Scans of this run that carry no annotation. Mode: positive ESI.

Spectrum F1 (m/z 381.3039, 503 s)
112.0302	86
131.0009	89
131.0218	29
149.0105	29
223.0623	32
317.2082	30
323.2273	47
341.2415	100
342.2388	34
343.2538	30
359.2480	33
360.2527	40
363.2405	40
377.2672	33

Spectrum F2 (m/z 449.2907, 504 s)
90.9752	28
137.0228	46
163.0206	25
225.1142	28
245.1280	24
245.1691	48
247.1706	27
265.2491	25
323.2375	30
329.2446	98
363.2494	44
381.2992	100
382.2979	45
397.0686	25

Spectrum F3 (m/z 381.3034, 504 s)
105.0009	46
112.0332	100
131.0027	74
149.0217	44
241.1471	45
323.2282	64
324.2209	80
326.2177	45
327.2199	51
341.2391	82
342.2455	65
359.2502	56
363.2420	56
364.3033	44

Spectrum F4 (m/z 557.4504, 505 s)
197.9794	6
245.1611	10
254.1655	6
275.1313	6
378.2926	100
378.7928	65
379.2097	6
379.2992	18
379.7995	6
382.3092	6
387.7820	6
399.3040	6
406.3264	5
418.8781	7

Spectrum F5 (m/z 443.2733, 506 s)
106.9513	26
109.1026	25
112.9949	30
219.0934	24
241.9204	25
283.2751	23
321.2141	37
323.2304	77
341.2372	100
342.2437	36
343.2349	23
357.2530	24
359.2513	73
360.2691	34

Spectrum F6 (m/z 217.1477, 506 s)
131.0029	100
132.9010	34
141.0407	29
149.0121	27
165.0086	9
192.9627	11
193.1895	7
198.0831	34
200.0008	33
200.9306	24
201.0661	8
202.0182	13
202.2352	34

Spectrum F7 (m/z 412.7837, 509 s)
141.0478	19
163.0206	23
166.0661	17
199.1011	18
296.9067	19
301.1401	19
321.2171	67
322.2216	21
323.2232	18
337.2074	21
339.2216	100
340.2287	40
343.2020	29
357.2379	23

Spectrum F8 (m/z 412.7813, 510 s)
116.0532	25
136.1232	33
245.1285	36
275.1611	27
313.2066	27
321.2115	100
322.2150	34
337.2008	33
337.2293	26
339.2238	72
343.1913	46
357.2389	43
371.2679	56
380.2659	29

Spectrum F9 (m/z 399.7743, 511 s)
178.9666	33
245.1535	35
276.1523	33
284.2809	27
285.1070	37
285.8905	31
287.1808	36
295.1997	63
336.2104	29
336.8566	30
337.2001	32
339.2260	100
362.2663	35
380.2845	32

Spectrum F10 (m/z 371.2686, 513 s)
104.1055	36
137.0559	37
184.0474	44
241.0297	40
248.1495	46
253.1417	48
258.1726	46
304.9131	38
330.2343	39
342.8994	39
362.2690	41
362.8992	45
368.4288	62
371.2658	100

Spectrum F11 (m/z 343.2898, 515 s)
99.0116	32
124.9455	25
144.9315	15
184.0751	100
185.0745	25
244.9261	18
257.1567	21
264.2781	43
265.2780	26
297.1647	22
301.1473	18
301.2198	16
302.2120	21
340.2292	17

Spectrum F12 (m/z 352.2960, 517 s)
95.0809	6
135.1243	4
137.1351	4
163.1502	4
172.0094	4
184.0754	100
185.0735	12
213.1717	4
218.9356	4
250.1331	5
256.2609	4
264.2707	82
265.2752	23
306.2525	5

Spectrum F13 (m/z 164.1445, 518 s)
120.0818	28
133.0755	7
134.0995	74
135.1046	100
136.1116	25
146.0935	23
148.1114	21
149.1213	81
150.0944	34
164.1482	57

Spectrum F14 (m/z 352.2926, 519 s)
124.9996	9
179.0704	5
184.0746	100
185.0833	6
218.0842	4
239.2471	4
240.9308	4
256.2676	6
264.2704	61
265.2757	10
266.2760	4
291.1267	4
332.2010	4
350.1830	5

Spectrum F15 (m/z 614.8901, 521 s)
121.0652	36
138.0551	72
168.0679	87
186.0764	61
204.0886	57
209.0741	29
222.2271	36
226.9603	39
264.2708	100
366.1464	56
520.5156	86
521.5106	41
522.5347	30
613.3708	38

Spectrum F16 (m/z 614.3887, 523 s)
127.0655	18
138.0564	100
168.0661	59
169.0720	61
186.0789	54
204.0893	68
205.0848	23
264.2690	23
366.1437	27
398.8353	17
502.5060	24
520.5128	48
521.5251	21
536.8188	20

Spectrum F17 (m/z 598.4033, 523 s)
140.1463	95
195.0723	99
200.9543	74
239.1455	73
247.0986	76
256.1333	77
342.2622	88
358.2622	95
370.2647	85
413.7495	76
415.8775	100
498.3845	74
527.2386	100
595.4895	79

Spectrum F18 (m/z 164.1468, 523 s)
106.0650	28
107.0769	14
119.0677	25
120.0840	29
121.0477	6
121.0923	22
134.0969	100
134.1337	19
135.1058	68
136.1070	24
139.0036	17
148.1150	17
149.1258	26
150.1325	26

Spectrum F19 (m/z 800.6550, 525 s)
104.1096	6
125.0015	10
184.0747	100
185.0818	18
195.0084	5
226.9514	6
261.2580	6
301.1542	5
407.3259	5
738.5612	8
758.7609	6
796.6230	9
797.6154	9
798.6190	5

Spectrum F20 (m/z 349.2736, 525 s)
52.9336	8
104.1076	19
124.9989	18
161.0749	22
184.0750	100
208.2117	19
212.9189	14
219.0964	19
256.2671	19
264.1611	15
264.2712	48
285.0902	6
303.1746	22
320.9159	13

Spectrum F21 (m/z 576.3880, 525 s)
226.9574	35
253.1132	35
302.2120	36
307.1518	51
329.1538	48
338.9016	33
371.2764	44
372.9057	32
441.1787	46
450.8244	47
543.4979	41
560.7861	56
574.2076	39
576.3868	100

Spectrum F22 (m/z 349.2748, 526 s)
104.1096	20
125.0023	34
157.0514	31
184.0774	100
212.2399	26
235.0881	23
236.8980	19
264.2704	48
274.8970	23
277.2647	20
279.1635	18
308.3004	25
317.1479	23
341.2394	29

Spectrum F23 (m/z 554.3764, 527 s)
216.9282	53
226.9604	63
278.9042	56
292.1599	52
300.8918	55
300.9160	58
314.0508	72
332.8906	65
357.2384	62
368.9179	58
422.2493	63
423.2314	56
552.6296	71
554.3816	100

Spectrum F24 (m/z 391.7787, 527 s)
149.0248	59
184.0781	51
286.0958	29
339.2281	50
357.1218	31
362.2701	92
362.7539	37
363.2678	82
366.9786	36
367.0815	30
371.2677	100
372.2625	55
380.2713	55
380.7842	34

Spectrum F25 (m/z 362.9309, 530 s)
128.1154	47
158.9627	17
174.1249	23
216.8955	32
218.0812	28
266.1347	29
300.8872	26
301.1508	42
323.2317	36
341.2418	100

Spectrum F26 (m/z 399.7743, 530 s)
139.0764	29
158.9577	21
200.0148	30
255.1214	25
265.2556	29
320.1962	27
329.2464	100
330.2561	62
331.2224	25
339.2236	26
340.2218	22
354.8725	26
371.2673	36
381.8346	35

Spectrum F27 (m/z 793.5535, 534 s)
146.9860	16
184.0757	100
185.0783	16
605.5579	66
606.5591	26
607.5591	17
666.4924	15
725.5649	28
726.5604	35
734.5180	13
735.5388	20
736.5292	12
737.5566	11
790.5937	12

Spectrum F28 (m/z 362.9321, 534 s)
136.0814	19
140.9650	18
158.9669	100
160.9764	23
205.0078	20
226.9555	32
227.9555	20
239.1548	20
278.9042	18
303.1364	21
304.0554	19
345.2531	16
361.2278	19
361.2821	16

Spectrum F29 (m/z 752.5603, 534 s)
146.9820	33
163.1451	20
184.0752	100
240.2455	23
365.3259	21
389.3111	22
488.3105	19
547.8446	21
571.4686	29
588.7870	26
695.4731	34
696.4651	25
709.3892	21
709.5264	19

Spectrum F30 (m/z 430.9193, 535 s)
90.9790	45
140.9627	37
158.9702	100
159.9666	33
226.9613	45
243.0919	40
312.3074	33
313.2155	58
329.9089	34
339.2277	38
344.2053	35
349.2451	33
428.3523	51
429.3086	35

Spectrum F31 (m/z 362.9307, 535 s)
90.9790	17
158.9666	100
160.9107	15
164.9370	17
178.1156	15
226.9638	18
234.1157	14
240.0636	14
242.0504	19
278.9042	14
300.8940	13
315.8839	14
360.3597	19
361.1460	18

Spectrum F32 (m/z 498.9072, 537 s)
158.9635	100
160.9739	28
172.1217	23
204.9337	19
218.9167	26
226.9568	45
240.0358	34
295.1508	20
313.8392	23
339.2424	32
340.3687	20
400.8569	19
466.3240	22
496.5291	22

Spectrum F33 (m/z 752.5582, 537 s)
146.9838	41
164.0156	44
184.0748	100
185.0762	26
226.9484	27
389.3014	29
392.3043	30
500.8089	29
606.3492	30
620.3418	44
693.4510	31
695.4742	60
709.5187	27
752.5524	39

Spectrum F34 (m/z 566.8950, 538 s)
129.0519	20
158.9657	32
176.9912	19
226.9536	100
227.0203	16
239.0932	16
322.8764	17
390.7842	18
390.8550	23
420.2478	15
426.3118	17
478.3176	20
486.2720	16
565.3054	15

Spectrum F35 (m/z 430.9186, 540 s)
158.9644	100
181.9824	29
191.1755	20
226.9555	20
226.9813	31
250.9269	23
284.0796	26
311.2813	26
311.8785	32
321.2048	20
322.8727	22
339.2167	19
367.2188	25
428.4594	25

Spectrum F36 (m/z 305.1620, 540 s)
189.1501	43
212.2341	100
261.0747	75
303.1884	68

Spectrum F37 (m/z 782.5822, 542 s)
146.9826	21
184.0740	100
337.2773	24
338.2886	10
339.2928	8
535.4226	7
599.5049	14
600.5043	8
643.5951	7
721.4737	7
722.4748	8
723.5114	17
735.5278	10
782.5710	20

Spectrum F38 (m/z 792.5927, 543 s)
124.9989	20
173.0832	21
184.0750	100
226.9520	17
605.5547	95
605.6486	14
606.5585	23
607.5570	18
725.5664	22
726.5753	16
732.4868	17
733.5220	22
735.5460	22
792.5944	24

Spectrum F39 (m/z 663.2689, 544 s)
335.1712	32
358.1982	23
528.7889	22
536.3118	26
565.2479	53
604.3367	23
621.3232	100
622.3190	49
623.3542	26
643.2967	61
660.2830	28
661.2762	41
661.5154	23
663.2624	43

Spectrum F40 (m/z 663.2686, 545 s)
265.9626	48
272.2209	45
460.8648	45
519.4851	41
565.2600	52
566.2569	86
594.3391	40
621.3163	100
623.3132	78
643.2939	69
645.3027	81
645.3362	48
660.2653	72
661.2857	47

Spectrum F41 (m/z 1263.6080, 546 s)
104.1055	34
294.9492	46
365.2422	18
440.1718	24
643.2972	100
644.3048	64
645.2926	20
792.6649	19
904.4641	19
947.8569	28
985.1949	25
1032.7489	24
1159.1211	27
1198.1467	39

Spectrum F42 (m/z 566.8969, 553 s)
158.9660	44
211.1483	24
226.9544	100
238.1187	14
253.0974	17
286.9919	13
294.9411	17
311.9137	13
322.8661	15
343.1280	15
387.2828	14
390.8472	16
395.1713	13
451.2132	16

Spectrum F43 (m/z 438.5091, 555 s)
125.0011	7
186.2246	7
214.2569	9
242.2818	9
242.9243	5
257.0355	8
270.3198	9
322.8834	8
323.8676	7
358.8351	6
372.1743	6
395.2584	5
436.4178	6
438.5103	100

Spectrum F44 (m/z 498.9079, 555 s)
126.1564	13
146.9825	14
157.1487	18
158.9657	100
195.0640	20
226.9542	29
227.9509	14
230.9323	14
254.2797	13
320.8959	13
339.1508	14
429.1064	18
496.8352	15
497.3366	15

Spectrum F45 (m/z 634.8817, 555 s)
135.0063	14
150.1251	13
179.1796	11
219.1406	15
226.9542	100
228.9556	11
277.1819	13
298.0299	14
338.8833	13
390.8433	10
495.4496	14
510.5620	11
575.3337	11
633.1639	11

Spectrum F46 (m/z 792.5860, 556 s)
146.9825	14
184.0766	100
186.0851	14
265.2632	19
341.3056	16
605.5577	73
606.5588	57
625.2538	13
697.5895	14
725.5681	16
733.5311	27
735.5418	20
790.5520	15
792.5889	39

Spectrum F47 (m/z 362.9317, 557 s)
90.9771	97
91.9841	63
158.9684	75
159.9680	83
165.0981	85
179.1077	63
226.9514	73
230.0621	100
262.2626	80
269.3031	90
278.8909	14
300.8808	73

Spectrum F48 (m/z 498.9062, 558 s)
158.9646	100
224.9351	18
226.9509	74
230.9202	13
289.2892	19
298.9307	15
322.8636	18
329.2441	14
344.9442	10
362.8613	12
439.2871	14
456.3260	11
457.3213	10
496.5507	12

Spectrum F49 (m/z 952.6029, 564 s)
270.9779	13
287.1673	14
474.9633	13
557.8867	14
608.9150	13
682.8348	14
697.5422	14
763.7412	13
884.6194	100
885.5370	13
885.6223	51
886.6192	25
906.6098	23
907.6087	21

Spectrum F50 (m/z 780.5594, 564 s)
145.9997	46
146.9838	68
179.9797	30
184.0739	100
337.2816	66
338.2775	37
339.2881	33
576.5264	31
578.8141	30
597.4949	66
599.5252	41
721.4859	59
723.4946	44
780.5538	93

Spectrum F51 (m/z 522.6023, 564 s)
158.9702	3
184.0798	3
268.3014	2
274.9333	4
300.8884	2
321.2761	3
322.8755	5
381.3059	2
403.8670	2
490.8205	3
498.8512	3
514.3901	2
519.5214	3
522.6032	100

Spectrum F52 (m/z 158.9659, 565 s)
143.0759	38
144.0679	28
145.0785	100
146.0839	37

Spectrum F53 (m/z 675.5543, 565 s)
125.0011	14
175.9628	8
184.0760	100
185.0766	13
200.9552	14
226.9605	14
265.9701	7
270.9811	11
285.9276	10
336.9325	27
336.9955	7
437.3288	8
606.4080	8
606.8247	8

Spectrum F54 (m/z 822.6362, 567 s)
135.0040	12
184.0741	100
185.0833	12
195.1390	13
208.0079	24
226.9594	14
666.7725	15
756.5368	14
764.5804	17
764.6245	13
803.5836	14
820.5173	14
820.6188	24
822.6482	18

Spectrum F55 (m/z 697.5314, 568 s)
146.9820	24
184.8908	19
226.9569	19
273.1872	22
276.1854	20
311.2488	26
315.0073	19
514.4606	52
514.5436	25
515.4677	73
516.4685	21
638.4543	100
639.4623	40
697.5346	76

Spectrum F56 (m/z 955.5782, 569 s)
200.9532	51
226.9551	44
312.1281	45
570.8816	51
733.7585	41
748.3155	43
776.7486	47
780.5551	54
814.2361	56
818.5983	52
823.6904	42
844.7280	63
848.5308	43
955.5744	100

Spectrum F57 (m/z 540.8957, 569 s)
103.0180	22
110.0734	19
123.0772	21
135.0081	44
158.9656	22
200.9546	100
240.9247	24
256.2671	27
288.8831	21
476.3522	19
488.8472	22
490.8602	24
497.2744	20
538.3370	21

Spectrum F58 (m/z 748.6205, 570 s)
184.0753	100
185.0793	9
226.9606	11
307.3088	9
361.2811	29
362.2785	12
387.2933	24
390.2836	13
605.5651	17
606.5530	8
609.5267	9
709.5020	9
746.5182	12
748.6099	9

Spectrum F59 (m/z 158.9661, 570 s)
118.0665	42
131.0628	42
133.0755	44
144.0655	53
145.0775	74
146.0865	100

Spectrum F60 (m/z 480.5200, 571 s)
142.9593	9
211.2061	10
230.9383	8
232.9296	11
239.9588	12
242.7445	8
256.2641	19
265.1033	9
285.1339	13
301.1335	14
393.2312	12
423.3460	10
478.5309	13
480.5222	100

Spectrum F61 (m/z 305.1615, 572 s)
213.2443	100
275.1578	48
305.1589	96

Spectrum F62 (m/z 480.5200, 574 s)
102.0587	9
129.9896	10
140.9578	11
200.2035	9
228.2373	9
236.2460	12
256.2671	9
304.1526	9
345.2362	11
390.8748	10
441.3000	10
460.8051	12
478.3045	12
480.5170	100

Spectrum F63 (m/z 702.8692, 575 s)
158.9648	16
177.1634	12
184.0745	100
210.1951	12
226.9545	92
227.9621	28
294.9431	15
362.9299	30
456.8533	12
463.2434	12
480.8411	12
485.2325	13
516.4731	14
531.7678	11

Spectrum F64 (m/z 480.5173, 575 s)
158.9702	11
205.1560	9
230.9247	18
235.1308	10
240.9432	10
242.2858	13
256.2671	12
275.1908	11
300.8953	11
301.2233	13
312.3321	11
327.3438	10
421.2276	9
480.5161	100

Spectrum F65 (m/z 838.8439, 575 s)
90.9828	30
130.9671	29
146.9863	39
208.0022	38
226.9562	61
362.9328	100
430.9179	64
431.9185	29
577.5508	29
660.7786	30
777.5233	29
780.5584	31
834.5928	31
835.6075	35

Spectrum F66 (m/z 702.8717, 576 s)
158.9671	8
184.0767	100
185.0786	20
198.9608	9
216.9190	7
226.9545	68
265.2588	11
294.9457	16
295.9344	7
352.8771	8
362.9296	22
430.9052	8
478.2958	9
686.5896	9

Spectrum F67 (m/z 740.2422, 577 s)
161.1178	6
183.0902	6
184.0728	19
265.9646	10
335.1348	7
397.0845	6
401.9495	10
562.3047	7
683.4695	7
699.2181	100
700.2206	35
701.2191	44
702.2112	15
717.2313	10

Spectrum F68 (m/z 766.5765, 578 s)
146.9897	24
164.0084	52
184.0755	100
185.0782	46
226.9545	91
354.9063	27
362.9291	73
498.9223	26
587.5141	34
638.4656	37
655.2548	30
697.5347	34
707.5062	31
709.5263	42

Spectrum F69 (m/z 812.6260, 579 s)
158.9652	10
184.0752	100
208.0003	58
208.9993	7
226.9527	10
404.9138	7
574.3937	8
627.5469	7
751.5586	10
752.5461	14
781.5649	9
809.5878	7
810.5985	13
812.6155	18

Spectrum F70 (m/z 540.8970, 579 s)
129.9942	19
158.9627	23
162.9418	23
200.9555	100
226.9574	36
275.1578	20
282.2779	29
322.8655	23
322.8905	22
353.1725	24
501.3480	25
502.4980	31
538.6027	26
539.2332	22

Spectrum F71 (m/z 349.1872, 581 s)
123.0419	49
135.0665	46
184.0825	66
229.1423	13
251.0436	41
296.1775	30
299.0443	11
335.1239	5
349.1860	100

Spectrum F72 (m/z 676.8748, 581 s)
125.0056	15
133.0870	19
158.9652	29
184.0773	88
197.9879	14
200.9527	100
265.9674	14
310.9408	17
336.9362	15
337.2805	16
374.1080	18
390.8708	15
393.2470	19
421.8405	16

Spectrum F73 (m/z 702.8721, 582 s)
158.9655	25
166.0636	11
184.0766	93
185.0816	13
226.9536	100
228.9706	11
337.2747	15
362.9341	27
405.9254	11
430.8546	11
430.9279	12
437.3746	11
490.8029	14
503.8956	14

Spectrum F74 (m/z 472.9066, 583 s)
122.9470	33
135.0039	100
197.0816	37
200.9498	54
210.9373	50
221.9780	26
222.9041	36
226.9544	37
251.1161	34
253.1069	36
268.9668	47
362.8462	41
417.3806	34
471.3401	46

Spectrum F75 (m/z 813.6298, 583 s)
125.0011	6
184.0756	100
208.0027	72
209.0051	7
226.9523	11
270.9764	6
441.2456	6
498.8156	6
605.5541	6
607.5701	9
627.5545	9
809.6021	7
810.6064	7
811.6379	10

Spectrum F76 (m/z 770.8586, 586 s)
164.0083	12
184.0752	100
226.9536	55
339.2999	10
362.9339	45
375.9387	9
430.9215	15
502.8954	9
522.8063	12
599.4980	10
711.5298	11
712.5363	10
729.4883	12
768.6018	13

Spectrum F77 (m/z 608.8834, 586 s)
123.0485	16
140.1416	15
158.9684	27
200.9539	100
202.9561	14
226.9505	31
270.9817	13
282.3256	15
331.9037	14
336.9318	27
351.1781	15
382.3404	15
395.9194	13
606.6973	16

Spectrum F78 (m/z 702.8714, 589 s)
119.0894	12
158.9659	12
184.0765	65
186.0807	12
226.9540	100
228.9592	11
294.9421	21
313.2842	12
326.2753	11
337.2758	62
338.2808	21
339.2968	17
362.9298	36
430.9197	28

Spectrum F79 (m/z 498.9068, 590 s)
158.9651	100
159.9730	17
164.9396	14
226.9543	94
227.9609	23
228.9465	16
230.9232	26
258.2910	15
354.2430	14
375.3254	15
457.3171	14
457.3639	12
478.5440	14
491.2615	13

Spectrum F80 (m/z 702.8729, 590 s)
158.9667	25
184.0753	31
197.0844	9
226.9540	100
263.2239	9
272.1815	9
282.2879	9
337.2758	48
338.2735	10
339.2980	18
362.9293	15
430.9223	13
502.4984	17
520.5074	13

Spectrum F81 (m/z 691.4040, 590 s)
128.9547	32
129.9942	35
177.0918	35
184.0757	31
200.9496	66
216.9312	31
226.9544	100
294.9424	33
352.8978	31
420.9254	35
466.5389	29
472.8101	35
643.1459	34
654.9645	30

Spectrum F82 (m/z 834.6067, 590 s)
146.9835	51
226.9587	38
362.2626	37
362.9368	100
430.9148	58
651.5426	41
766.5769	51
770.5259	49
770.6141	47
771.5270	42
775.5306	47
776.5298	56
788.6078	40
834.5995	91

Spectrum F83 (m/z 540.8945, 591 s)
97.1020	25
123.0441	24
135.0031	53
136.0072	28
158.9690	39
200.9546	100
201.9645	20
202.9925	31
236.0319	23
295.9515	29
314.8766	22
350.8947	23
355.1876	21
539.3025	36

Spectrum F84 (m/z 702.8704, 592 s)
158.9668	23
184.0756	64
226.9547	100
264.2714	61
265.2730	20
279.2688	20
294.9403	17
337.2794	54
338.2801	25
362.9316	33
364.2632	42
430.9209	18
520.5192	24
521.5165	18

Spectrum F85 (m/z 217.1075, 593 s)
134.0945	34
135.1035	36
143.0711	46
186.1160	100
187.1409	52
200.9222	28

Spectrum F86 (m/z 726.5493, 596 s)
164.0163	69
200.9571	37
305.2851	32
337.2749	100
362.2906	34
364.2595	39
486.7945	34
585.5308	60
586.5347	79
587.5385	42
679.4719	32
681.4852	52
682.5129	37
724.5266	67

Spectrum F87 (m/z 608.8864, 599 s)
158.9629	10
200.9542	100
202.9897	9
214.2540	9
255.2868	8
265.9661	8
270.9771	13
281.3057	9
282.3123	8
284.3011	8
369.1626	7
378.9003	9
520.6016	8
538.2954	10

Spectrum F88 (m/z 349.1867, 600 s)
135.0549	31
147.0090	31
164.9447	32
175.1295	23
262.2548	23
264.2582	21
276.1623	19
278.2863	22
321.1941	15
333.1776	26
349.1872	100

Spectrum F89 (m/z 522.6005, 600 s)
148.9458	8
158.9727	11
167.0370	9
175.9548	10
184.8853	8
206.9472	13
252.8821	11
270.3279	16
312.8775	13
322.8798	8
383.3138	12
385.1395	11
520.6379	14
522.6053	100

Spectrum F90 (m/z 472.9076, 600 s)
129.9893	68
135.0046	68
158.9615	61
193.1259	55
197.9739	63
200.9582	100
201.0068	93
240.0266	55
259.0880	65
273.1115	55
347.2100	55
415.2203	72
470.3337	56
471.3462	71

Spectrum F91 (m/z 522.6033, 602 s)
151.0762	8
158.9602	9
200.9532	12
240.2641	12
254.2893	11
322.8655	9
363.9654	11
371.1882	10
385.1786	8
393.1839	9
442.4044	10
519.3491	11
520.4154	9
522.5981	100

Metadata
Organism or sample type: Homo sapiens
Instrument: maXis
Clinical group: cystic fibrosis
Extract: ethyl acetate then methanol
Method: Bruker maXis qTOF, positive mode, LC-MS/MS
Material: sputum
Title: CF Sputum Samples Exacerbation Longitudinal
